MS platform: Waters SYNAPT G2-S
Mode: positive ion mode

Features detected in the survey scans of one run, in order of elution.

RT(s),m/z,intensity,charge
146,309.167,4.0e2,-
147,469.074,7.1e3,-
147,301.071,6.6e3,-
147,252.159,3.0e3,-
147,178.086,2.4e3,-
147,167.105,1.8e3,-
147,442.172,1.1e3,-
147,322.132,9.5e2,-
147,178.123,8.1e2,-
147,239.127,7.5e2,-
147,328.212,7.4e2,-
147,309.181,6.1e2,-
148,182.129,5.8e3,-
148,224.128,4.7e3,-
148,149.096,4.0e3,-
148,426.176,3.5e3,1
148,120.081,1.1e3,-
148,265.123,1.1e3,-
148,246.111,1.0e3,-
148,371.167,9.0e2,-
148,287.055,5.9e2,-
149,241.105,2.1e3,-
149,408.164,1.6e3,-
149,401.181,1.3e3,-
149,304.121,1.0e3,-
149,355.171,1.0e3,-
149,311.182,8.6e2,-
149,231.138,5.9e2,-
149,281.136,5.8e2,-
150,369.152,3.1e3,-
150,150.092,1.7e3,-
150,224.093,7.9e2,-
150,221.117,5.9e2,-
150,289.107,5.1e2,-
150,323.147,5.1e2,-
151,181.086,2.5e3,-
151,223.095,2.1e3,-
151,285.076,1.6e3,-
151,313.159,1.5e3,-
151,457.113,7.2e2,-
